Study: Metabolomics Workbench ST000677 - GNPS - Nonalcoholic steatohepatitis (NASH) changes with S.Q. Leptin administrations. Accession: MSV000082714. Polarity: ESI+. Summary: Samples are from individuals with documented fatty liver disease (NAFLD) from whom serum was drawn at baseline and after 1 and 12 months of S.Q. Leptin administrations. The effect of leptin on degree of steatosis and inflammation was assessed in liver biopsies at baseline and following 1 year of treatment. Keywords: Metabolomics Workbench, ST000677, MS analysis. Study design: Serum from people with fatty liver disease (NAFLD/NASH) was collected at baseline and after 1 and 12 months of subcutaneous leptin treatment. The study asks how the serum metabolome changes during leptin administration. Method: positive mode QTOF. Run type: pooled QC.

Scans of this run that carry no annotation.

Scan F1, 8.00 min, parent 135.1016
msms <- data.frame(mass_to_charge = c(73.0662, 89.0607, 117.0902, 135.1018),
  I = c(956, 370, 58, 1000))

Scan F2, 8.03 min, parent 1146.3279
msms <- data.frame(mass_to_charge = c(281.0500, 341.0183, 355.0709, 371.1020, 429.0887, 445.1205, 503.1064, 519.1409, 1111.2917, 1146.3280),
  I = c(39, 34, 144, 151, 125, 117, 56, 22, 161, 1000))

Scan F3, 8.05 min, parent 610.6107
msms <- data.frame(mass_to_charge = c(283.2623, 313.2720, 337.2658, 355.0666, 355.0782, 575.4910, 575.5173, 575.5766, 592.5898, 610.6022),
  I = c(163, 579, 400, 228, 205, 552, 373, 174, 265, 1000))

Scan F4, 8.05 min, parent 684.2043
msms <- data.frame(mass_to_charge = c(207.0315, 221.0840, 266.9977, 281.0500, 295.1019, 341.0175, 355.0702, 400.9833, 429.0884, 684.2016),
  I = c(38, 83, 31, 52, 21, 251, 189, 35, 443, 1000))

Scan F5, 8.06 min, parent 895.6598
msms <- data.frame(mass_to_charge = c(301.1401, 617.5087, 835.6680, 895.6607),
  I = c(148, 1000, 89, 754))

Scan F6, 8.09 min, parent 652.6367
msms <- data.frame(mass_to_charge = c(355.2764, 379.2829, 407.3110, 435.3534, 519.4348, 547.4749, 575.4954, 603.5503, 617.5433, 643.5215),
  I = c(1000, 602, 164, 241, 222, 220, 412, 142, 759, 147))

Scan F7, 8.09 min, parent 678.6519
msms <- data.frame(mass_to_charge = c(59.0636, 379.2738, 381.2896, 489.3827, 601.4976, 602.5590, 620.5987, 661.4709, 661.5121, 678.6526),
  I = c(85, 55, 63, 23, 37, 52, 33, 42, 32, 1000))

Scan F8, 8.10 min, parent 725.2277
msms <- data.frame(mass_to_charge = c(59.0625, 357.2140, 608.3831, 643.5104, 643.5337, 665.4858, 666.4762, 725.2320),
  I = c(114, 27, 27, 112, 229, 9, 56, 1000))

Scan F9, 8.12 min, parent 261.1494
msms <- data.frame(mass_to_charge = c(98.9771, 139.9974, 140.0053, 141.0044, 141.0099, 158.9918, 159.0279, 160.0383, 201.0654, 202.1114),
  I = c(1000, 283, 233, 676, 250, 443, 195, 320, 299, 240))

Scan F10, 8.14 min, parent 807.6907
msms <- data.frame(mass_to_charge = c(184.0740, 624.5153, 624.5728, 624.6254, 748.4961, 748.6190, 807.6868),
  I = c(47, 23, 18, 58, 28, 207, 1000))

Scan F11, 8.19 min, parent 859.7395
msms <- data.frame(mass_to_charge = c(184.0716, 801.6859, 859.7278),
  I = c(137, 1000, 303))

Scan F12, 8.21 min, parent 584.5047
msms <- data.frame(mass_to_charge = c(243.2206, 247.2556, 369.3521, 369.3863, 549.4937, 566.5293, 567.4835, 584.4961),
  I = c(50, 80, 1000, 44, 124, 115, 219, 467))

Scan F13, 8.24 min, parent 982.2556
msms <- data.frame(mass_to_charge = c(281.0497, 297.0811, 341.0161, 355.0684, 371.1010, 429.0870, 445.1185, 503.1086, 519.1385, 982.2579),
  I = c(36, 15, 35, 144, 171, 77, 125, 17, 28, 1000))

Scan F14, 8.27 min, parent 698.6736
msms <- data.frame(mass_to_charge = c(59.0634, 88.1124, 147.1165, 161.1302, 282.2770, 295.2285, 369.3517, 370.3509, 663.5722, 681.5157),
  I = c(61, 86, 45, 61, 119, 89, 1000, 97, 362, 43))

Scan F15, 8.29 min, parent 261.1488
msms <- data.frame(mass_to_charge = c(54.9977, 98.9757, 99.9800, 140.0069, 158.9919, 159.0335, 159.9984, 160.0296, 200.0656, 201.0697),
  I = c(150, 1000, 430, 509, 223, 192, 384, 128, 286, 323))

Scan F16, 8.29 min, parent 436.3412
msms <- data.frame(mass_to_charge = c(71.0874, 149.0228, 167.0337, 238.9860, 279.1592, 377.1273, 391.2817, 419.2980, 419.3291, 436.3414),
  I = c(30, 433, 105, 30, 94, 93, 593, 78, 34, 1000))

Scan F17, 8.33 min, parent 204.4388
msms <- data.frame(mass_to_charge = c(95.0891, 102.9702, 103.9587, 123.0854, 127.9547, 151.0673, 169.0851, 169.9673, 186.9927, 187.0956),
  I = c(170, 416, 152, 244, 597, 212, 1000, 602, 527, 221))

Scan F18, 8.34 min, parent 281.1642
msms <- data.frame(mass_to_charge = c(121.0283, 123.0338, 149.0227, 150.0264, 151.0272, 206.0883, 207.0897, 281.1650),
  I = c(43, 41, 584, 836, 1000, 74, 169, 252))

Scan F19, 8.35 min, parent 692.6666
msms <- data.frame(mass_to_charge = c(59.0638, 301.1407, 302.1480, 413.2688, 414.2706, 657.5953, 692.6661),
  I = c(73, 118, 103, 274, 409, 37, 1000))

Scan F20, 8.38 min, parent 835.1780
msms <- data.frame(mass_to_charge = c(184.0736, 614.6187, 632.6249, 633.6376, 633.6558, 652.5922, 776.5650, 805.1345, 805.6442, 835.1697),
  I = c(15, 36, 28, 21, 14, 17, 16, 16, 31, 1000))

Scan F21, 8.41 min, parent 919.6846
msms <- data.frame(mass_to_charge = c(654.6152, 778.6083, 837.6796, 919.6826),
  I = c(37, 116, 626, 1000))

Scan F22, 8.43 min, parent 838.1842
msms <- data.frame(mass_to_charge = c(654.6152, 655.6218, 778.6067, 779.6076, 838.1841),
  I = c(672, 99, 1000, 294, 170))

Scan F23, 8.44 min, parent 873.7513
msms <- data.frame(mass_to_charge = c(184.0724, 815.7001, 873.7490),
  I = c(130, 1000, 297))

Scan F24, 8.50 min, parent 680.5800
msms <- data.frame(mass_to_charge = c(59.0629, 381.3001, 383.3145, 463.3784, 495.2646, 519.4396, 551.3286, 604.6025, 607.3909, 663.4502),
  I = c(323, 195, 190, 115, 125, 85, 171, 96, 244, 1000))

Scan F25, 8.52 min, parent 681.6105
msms <- data.frame(mass_to_charge = c(59.0632, 383.3175, 384.3153, 407.3152, 408.3251, 552.3329, 576.5136, 604.6079, 608.3927, 664.4547),
  I = c(281, 127, 168, 128, 169, 140, 280, 89, 227, 1000))

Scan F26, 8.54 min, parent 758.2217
msms <- data.frame(mass_to_charge = c(147.0656, 207.0320, 221.0847, 281.0516, 341.0191, 355.0700, 415.0375, 429.0889, 503.1073, 758.2212),
  I = c(28, 20, 59, 246, 113, 94, 83, 150, 227, 1000))

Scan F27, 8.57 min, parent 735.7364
msms <- data.frame(mass_to_charge = c(88.1124, 184.0739, 339.2899, 610.2524, 630.6174, 630.6422, 648.6229, 718.5271, 718.5521, 735.7293),
  I = c(193, 74, 38, 28, 111, 33, 43, 53, 55, 1000))

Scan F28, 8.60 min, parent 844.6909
msms <- data.frame(mass_to_charge = c(184.0732, 778.5959, 784.6028, 785.5120, 785.5506, 786.6034, 792.6160, 837.6847, 837.7261, 844.6785),
  I = c(103, 12, 10, 8, 10, 114, 9, 46, 9, 1000))

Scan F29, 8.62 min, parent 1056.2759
msms <- data.frame(mass_to_charge = c(266.9987, 281.0500, 341.0173, 355.0692, 371.1011, 429.0872, 445.1198, 503.1078, 519.1406, 1056.2749),
  I = c(10, 24, 29, 93, 144, 63, 103, 14, 22, 1000))

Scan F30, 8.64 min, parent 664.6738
msms <- data.frame(mass_to_charge = c(59.0619, 278.2841, 279.2866, 495.2650, 496.2696, 552.3312, 608.3962, 628.6276, 629.5374, 646.6400),
  I = c(97, 104, 130, 154, 246, 306, 507, 100, 151, 1000))

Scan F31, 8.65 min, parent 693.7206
msms <- data.frame(mass_to_charge = c(88.1116, 302.1396, 413.2682, 414.2674, 415.2726, 630.6171, 648.6198, 658.5775, 676.5964, 693.7200),
  I = c(194, 173, 319, 731, 647, 557, 157, 769, 180, 1000))

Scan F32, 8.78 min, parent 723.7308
msms <- data.frame(mass_to_charge = c(59.0620, 88.1136, 355.1866, 369.3523, 370.3550, 618.6292, 636.6364, 663.4484, 706.4922, 723.7337),
  I = c(58, 176, 56, 477, 576, 77, 77, 181, 112, 1000))

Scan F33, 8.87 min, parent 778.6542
msms <- data.frame(mass_to_charge = c(88.1121, 221.0475, 237.0392, 473.3318, 491.3385, 547.4792, 719.4611, 743.6231, 761.6359, 778.6640),
  I = c(42, 92, 39, 162, 47, 78, 37, 580, 142, 1000))

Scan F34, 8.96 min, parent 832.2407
msms <- data.frame(mass_to_charge = c(221.0833, 266.9982, 281.0507, 341.0181, 355.0700, 415.0360, 429.0882, 503.1057, 577.1260, 832.2405),
  I = c(71, 23, 122, 45, 339, 49, 72, 74, 36, 1000))

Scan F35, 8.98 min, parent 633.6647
msms <- data.frame(mass_to_charge = c(252.2696, 253.2714, 264.2681, 265.2717, 282.2809, 283.2834, 369.3889, 603.6318, 615.6269),
  I = c(88, 52, 1000, 759, 155, 113, 59, 104, 413))

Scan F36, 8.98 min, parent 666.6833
msms <- data.frame(mass_to_charge = c(59.0635, 311.2957, 369.3559, 498.2854, 607.5706, 617.5716, 631.5397, 631.5942, 648.6572, 648.6774),
  I = c(298, 414, 927, 294, 181, 182, 479, 258, 1000, 219))

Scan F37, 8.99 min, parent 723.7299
msms <- data.frame(mass_to_charge = c(59.0650, 370.3512, 551.3389, 607.3865, 632.6297, 650.6511, 663.4465, 663.4701, 706.4863, 723.7366),
  I = c(81, 84, 70, 170, 336, 123, 193, 306, 113, 1000))

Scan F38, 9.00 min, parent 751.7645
msms <- data.frame(mass_to_charge = c(88.1134, 102.1279, 632.6395, 634.6572, 709.3821, 710.3823, 711.3791, 751.7629),
  I = c(251, 219, 59, 43, 72, 1000, 80, 883))

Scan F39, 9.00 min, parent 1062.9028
msms <- data.frame(mass_to_charge = c(413.2658, 672.6258, 1045.8646, 1062.8964),
  I = c(111, 1000, 56, 838))

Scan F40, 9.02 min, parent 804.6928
msms <- data.frame(mass_to_charge = c(184.0722, 413.2666, 414.2687, 493.4233, 573.4830, 575.5067, 601.5142, 621.4897, 745.4816, 804.6834),
  I = c(95, 166, 166, 42, 40, 25, 37, 26, 32, 1000))

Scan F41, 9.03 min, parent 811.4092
msms <- data.frame(mass_to_charge = c(184.0735, 185.0779, 709.3784, 811.4058),
  I = c(136, 20, 276, 1000))

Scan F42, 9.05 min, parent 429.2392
msms <- data.frame(mass_to_charge = c(149.0961, 163.1107, 165.0919, 177.0881, 177.1265, 189.1243, 205.1205, 247.1691, 411.3509, 429.2387),
  I = c(80, 159, 877, 92, 76, 75, 160, 81, 176, 1000))

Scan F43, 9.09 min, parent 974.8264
msms <- data.frame(mass_to_charge = c(88.1104, 577.5146, 615.4625, 853.6915, 892.6749, 892.7085, 939.7371, 939.7645, 971.7184, 974.8165),
  I = c(14, 11, 20, 13, 14, 15, 17, 14, 11, 1000))

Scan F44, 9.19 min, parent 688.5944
msms <- data.frame(mass_to_charge = c(301.2136, 302.2165, 319.2225, 320.2311, 369.3488, 392.2899, 671.5686),
  I = c(78, 44, 113, 60, 1000, 52, 242))

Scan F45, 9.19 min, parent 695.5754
msms <- data.frame(mass_to_charge = c(327.2495, 369.3481, 580.5374, 695.5768),
  I = c(31, 254, 579, 1000))

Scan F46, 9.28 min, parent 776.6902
msms <- data.frame(mass_to_charge = c(88.1120, 184.0719, 360.3541, 575.4948, 577.5073, 640.6289, 658.6350, 675.6557, 759.6329, 759.7208),
  I = c(105, 92, 140, 86, 323, 1000, 102, 177, 121, 188))

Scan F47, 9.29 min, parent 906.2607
msms <- data.frame(mass_to_charge = c(221.0846, 281.0518, 295.1022, 341.0180, 355.0706, 415.0365, 429.0894, 503.1080, 889.2332, 906.2599),
  I = c(66, 77, 31, 85, 223, 25, 322, 38, 35, 1000))

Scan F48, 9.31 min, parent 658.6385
msms <- data.frame(mass_to_charge = c(360.3522, 640.6279, 658.6431),
  I = c(147, 1000, 252))

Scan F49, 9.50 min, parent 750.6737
msms <- data.frame(mass_to_charge = c(88.1134, 451.3776, 453.3927, 477.3863, 479.4029, 493.4196, 521.4573, 549.4835, 563.5081, 750.6640),
  I = c(116, 48, 33, 61, 35, 43, 25, 220, 28, 1000))

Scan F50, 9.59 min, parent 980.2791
msms <- data.frame(mass_to_charge = c(221.0840, 281.0510, 295.1031, 341.0179, 355.0699, 415.0371, 429.0891, 503.1079, 963.2558, 980.2778),
  I = c(59, 122, 29, 61, 137, 37, 206, 183, 44, 1000))

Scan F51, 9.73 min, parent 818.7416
msms <- data.frame(mass_to_charge = c(518.4281, 519.4328, 520.4432, 521.4494, 522.4582, 523.4617, 573.4803, 600.5060, 601.5081, 801.6867),
  I = c(281, 591, 831, 1000, 706, 705, 287, 559, 914, 978))

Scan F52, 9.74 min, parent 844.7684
msms <- data.frame(mass_to_charge = c(545.4520, 546.4595, 547.4639, 548.4739, 549.4767, 598.4910, 599.4961, 600.5009, 601.5074, 827.7015),
  I = c(319, 694, 860, 515, 468, 322, 474, 294, 366, 1000))

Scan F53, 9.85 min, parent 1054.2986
msms <- data.frame(mass_to_charge = c(221.0838, 281.0511, 295.1025, 341.0176, 355.0703, 429.0886, 503.1077, 577.1261, 1037.2706, 1054.2941),
  I = c(57, 93, 30, 36, 205, 130, 115, 38, 53, 1000))

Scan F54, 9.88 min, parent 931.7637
msms <- data.frame(mass_to_charge = c(609.4979, 658.5544, 797.6569, 849.6795, 873.6940, 896.6263, 913.8061, 914.7530, 923.7194),
  I = c(58, 40, 1000, 85, 942, 42, 50, 56, 134))

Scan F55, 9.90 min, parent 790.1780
msms <- data.frame(mass_to_charge = c(125.0042, 184.0723, 185.0757, 491.4258, 492.5184, 551.5017, 577.5092, 772.7581, 772.7946),
  I = c(58, 334, 71, 406, 348, 1000, 63, 109, 145))

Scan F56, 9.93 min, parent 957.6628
msms <- data.frame(mass_to_charge = c(612.5059, 823.6830, 875.7010, 899.7053, 957.6740),
  I = c(21, 338, 54, 474, 1000))

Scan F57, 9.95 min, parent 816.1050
msms <- data.frame(mass_to_charge = c(184.0735, 185.0812, 523.4731, 575.4976, 577.5187, 799.6711),
  I = c(1000, 57, 48, 50, 94, 89))

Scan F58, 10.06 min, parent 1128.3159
msms <- data.frame(mass_to_charge = c(221.0842, 281.0511, 295.1024, 341.0168, 355.0702, 429.0888, 503.1059, 577.1257, 1111.2915, 1128.3167),
  I = c(47, 62, 25, 30, 154, 168, 67, 22, 55, 1000))

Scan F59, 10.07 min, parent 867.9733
msms <- data.frame(mass_to_charge = c(88.1135, 551.4914, 563.7874, 578.5107, 578.5325, 579.5250, 580.5280, 594.5145, 799.6824, 850.7189),
  I = c(508, 177, 346, 471, 411, 591, 1000, 221, 455, 176))

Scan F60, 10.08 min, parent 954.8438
msms <- data.frame(mass_to_charge = c(102.1285, 355.0723, 356.0721, 357.0640, 371.1043, 372.1043, 373.0984, 429.0908, 820.7546, 954.8331),
  I = c(126, 36, 19, 18, 36, 23, 23, 18, 23, 1000))

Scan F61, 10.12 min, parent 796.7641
msms <- data.frame(mass_to_charge = c(495.4391, 496.4435, 497.4474, 522.4606, 523.4641, 525.4774, 550.4911, 551.4948, 578.5223, 579.5253),
  I = c(320, 729, 623, 878, 1000, 289, 474, 609, 458, 702))

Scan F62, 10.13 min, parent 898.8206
msms <- data.frame(mass_to_charge = c(576.5057, 577.5084, 598.4904, 599.4969, 600.5064, 601.5114, 602.5220, 603.5255, 625.5096, 881.7498),
  I = c(246, 237, 391, 600, 580, 761, 463, 528, 157, 1000))

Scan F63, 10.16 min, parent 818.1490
msms <- data.frame(mass_to_charge = c(125.0007, 184.0724, 521.4669, 547.4888, 577.5295, 579.5409, 767.7744, 800.7689, 800.7955),
  I = c(41, 1000, 995, 85, 87, 437, 302, 514, 308))

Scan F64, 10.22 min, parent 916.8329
msms <- data.frame(mass_to_charge = c(88.1129, 264.2656, 601.5161, 603.5336, 605.5511, 612.6080, 615.4966, 617.5146, 899.7669, 916.8242),
  I = c(156, 9, 23, 113, 233, 21, 11, 10, 53, 1000))

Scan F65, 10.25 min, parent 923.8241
msms <- data.frame(mass_to_charge = c(575.5031, 576.5059, 601.5181, 602.5214, 603.5336, 604.5369, 623.5018, 624.5067, 626.5214, 906.7632),
  I = c(280, 434, 569, 1000, 244, 449, 248, 508, 437, 787))

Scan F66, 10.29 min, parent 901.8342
msms <- data.frame(mass_to_charge = c(599.4984, 600.5078, 601.5126, 602.5179, 603.5272, 604.5305, 605.5410, 606.5421, 866.7607, 884.7702),
  I = c(154, 427, 843, 1000, 856, 812, 258, 220, 117, 936))

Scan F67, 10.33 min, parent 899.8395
msms <- data.frame(mass_to_charge = c(576.5046, 578.5197, 599.5011, 600.5038, 601.5167, 602.5194, 603.5337, 604.5350, 626.5208, 882.7599),
  I = c(335, 497, 536, 836, 543, 845, 341, 602, 498, 1000))

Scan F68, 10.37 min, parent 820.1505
msms <- data.frame(mass_to_charge = c(520.5308, 520.5472, 521.4519, 523.4708, 523.5040, 524.5040, 547.4732, 549.4835, 575.5069, 802.8035),
  I = c(285, 285, 381, 858, 286, 382, 341, 293, 1000, 911))

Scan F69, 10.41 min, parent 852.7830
msms <- data.frame(mass_to_charge = c(551.4931, 552.5000, 553.5089, 554.5104, 555.5137, 576.5039, 577.5078, 578.5101, 579.5122, 852.7798),
  I = c(61, 100, 102, 92, 42, 56, 171, 227, 173, 1000))

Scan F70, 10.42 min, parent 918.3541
msms <- data.frame(mass_to_charge = c(612.8843, 613.8900, 614.8979, 918.3500),
  I = c(265, 1000, 270, 811))

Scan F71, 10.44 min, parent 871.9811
msms <- data.frame(mass_to_charge = c(572.5859, 573.4948, 574.4958, 575.5100, 576.5065, 577.5053, 599.4785, 599.5053, 784.5699, 854.7242),
  I = c(348, 349, 1000, 565, 646, 373, 404, 523, 326, 559))

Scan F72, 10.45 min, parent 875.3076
msms <- data.frame(mass_to_charge = c(263.2364, 575.5007, 576.5052, 577.5154, 578.5204, 601.5160, 602.5217, 603.5303, 857.7582, 858.7615),
  I = c(62, 957, 290, 870, 277, 1000, 313, 131, 168, 93))

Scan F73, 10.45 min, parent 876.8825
msms <- data.frame(mass_to_charge = c(575.5026, 576.5057, 577.5098, 578.5206, 579.5240, 601.5188, 602.5217, 603.5246, 605.5406, 859.7667),
  I = c(430, 873, 989, 870, 841, 388, 939, 1000, 137, 455))

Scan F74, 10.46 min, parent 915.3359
msms <- data.frame(mass_to_charge = c(609.8659, 610.8723, 611.8788, 612.8846, 613.8901, 614.8896, 915.3324),
  I = c(73, 595, 619, 421, 174, 25, 1000))

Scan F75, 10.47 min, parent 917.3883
msms <- data.frame(mass_to_charge = c(611.8790, 612.8840, 613.8909, 614.8949),
  I = c(188, 1000, 764, 118))

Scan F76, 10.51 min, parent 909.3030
msms <- data.frame(mass_to_charge = c(603.5190, 604.8239, 605.8450, 606.8536, 607.8558, 608.8502, 625.5004, 626.5341, 627.5259, 909.2932),
  I = c(41, 53, 68, 64, 94, 116, 57, 45, 41, 1000))

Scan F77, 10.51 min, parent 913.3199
msms <- data.frame(mass_to_charge = c(264.2679, 591.5302, 608.8604, 609.8644, 610.8690, 611.8807, 612.8847, 894.8655, 895.8661, 913.3234),
  I = c(76, 200, 204, 234, 192, 124, 80, 437, 172, 1000))

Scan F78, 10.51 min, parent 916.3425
msms <- data.frame(mass_to_charge = c(610.8724, 611.8779, 612.8852, 613.8900, 916.3398),
  I = c(32, 375, 342, 132, 1000))

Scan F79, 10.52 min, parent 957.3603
msms <- data.frame(mass_to_charge = c(59.0648, 74.0986, 604.5123, 627.5132, 651.5408, 672.5125, 673.5029, 674.5307, 939.8734, 957.3744),
  I = c(60, 100, 63, 65, 64, 100, 134, 117, 119, 1000))

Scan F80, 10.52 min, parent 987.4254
msms <- data.frame(mass_to_charge = c(88.1121, 104.0733, 579.5320, 829.7089, 882.8827, 905.7546, 905.8176, 929.7906, 987.4260),
  I = c(130, 26, 17, 56, 22, 384, 29, 37, 1000))

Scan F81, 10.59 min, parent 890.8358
msms <- data.frame(mass_to_charge = c(575.5011, 590.5212, 591.5255, 592.5372, 593.5416, 602.5239, 603.5256, 617.5495, 872.8688, 873.7862),
  I = c(394, 699, 1000, 598, 825, 472, 586, 499, 616, 297))

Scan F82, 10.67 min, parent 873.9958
msms <- data.frame(mass_to_charge = c(573.4845, 574.4978, 575.5055, 576.5085, 591.5562, 599.5068, 600.5041, 602.5280, 856.7366, 856.7762),
  I = c(130, 265, 479, 1000, 108, 465, 764, 120, 394, 201))

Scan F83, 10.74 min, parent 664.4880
msms <- data.frame(mass_to_charge = c(369.3510, 496.2760, 552.3287, 608.3705, 608.3961, 629.5446, 664.4950),
  I = c(1000, 108, 121, 44, 156, 80, 110))

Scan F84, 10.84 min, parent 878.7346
msms <- data.frame(mass_to_charge = c(551.5029, 577.5172, 579.5322, 605.5485, 607.5615, 861.7901, 876.0114),
  I = c(46, 958, 961, 1000, 45, 67, 41))

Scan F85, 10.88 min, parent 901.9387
msms <- data.frame(mass_to_charge = c(578.5267, 600.5078, 601.5232, 602.5223, 603.5374, 604.5400, 628.5286, 866.7761, 884.7833),
  I = c(87, 100, 441, 1000, 275, 516, 63, 52, 252))

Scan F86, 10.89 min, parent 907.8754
msms <- data.frame(mass_to_charge = c(59.0625, 577.5177, 578.5220, 604.5381, 605.5446, 606.5479, 607.5595, 608.5649, 633.5771, 634.5835),
  I = c(142, 304, 513, 322, 721, 858, 906, 1000, 242, 479))

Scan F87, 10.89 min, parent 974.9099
msms <- data.frame(mass_to_charge = c(88.1135, 581.5427, 603.5443, 872.7714, 873.7781, 873.8293, 957.8446, 974.9086),
  I = c(106, 7, 12, 32, 90, 5, 6, 1000))

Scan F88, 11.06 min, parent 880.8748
msms <- data.frame(mass_to_charge = c(551.5028, 579.5338, 607.5654),
  I = c(95, 1000, 716))

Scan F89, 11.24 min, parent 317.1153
msms <- data.frame(mass_to_charge = c(88.1116, 89.1135, 95.0840, 233.1520, 282.2435, 317.1140),
  I = c(40, 11, 6, 9, 66, 1000))

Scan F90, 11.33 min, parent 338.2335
msms <- data.frame(mass_to_charge = c(59.0625, 60.0694, 60.0838, 88.1129, 97.1035, 149.0240, 279.1519, 303.3004, 303.3223, 321.3142),
  I = c(1000, 323, 730, 212, 98, 194, 133, 173, 173, 178))

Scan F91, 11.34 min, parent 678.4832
msms <- data.frame(mass_to_charge = c(291.2201, 580.5391, 617.1775, 618.1737, 618.2000, 661.4392, 661.4727, 678.4822),
  I = c(18, 226, 107, 99, 73, 107, 58, 1000))

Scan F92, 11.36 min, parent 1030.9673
msms <- data.frame(mass_to_charge = c(59.0637, 88.1128, 577.5230, 929.8340, 935.4999, 948.8671, 995.6927, 996.0369, 1012.9703, 1030.9688),
  I = c(10, 54, 11, 10, 14, 21, 11, 41, 21, 1000))

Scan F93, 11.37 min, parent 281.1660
msms <- data.frame(mass_to_charge = c(149.0226, 150.0262, 151.0282, 206.0898, 207.0906, 281.1647),
  I = c(590, 821, 1000, 74, 187, 219))

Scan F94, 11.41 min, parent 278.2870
msms <- data.frame(mass_to_charge = c(98.9750, 104.9955, 149.0226, 158.0130, 205.0816, 218.0663),
  I = c(313, 41, 951, 1000, 183, 153))

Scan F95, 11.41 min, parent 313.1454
msms <- data.frame(mass_to_charge = c(65.0397, 91.0552, 149.0230, 187.0286, 205.0844, 205.1014, 239.0752, 269.0410, 295.2502, 313.1425),
  I = c(54, 645, 1000, 62, 307, 73, 78, 124, 48, 690))

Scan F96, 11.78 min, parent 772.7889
msms <- data.frame(mass_to_charge = c(184.0731, 279.2316, 298.2723, 475.5237, 492.5474, 755.7592, 772.7889),
  I = c(62, 29, 28, 276, 42, 584, 1000))
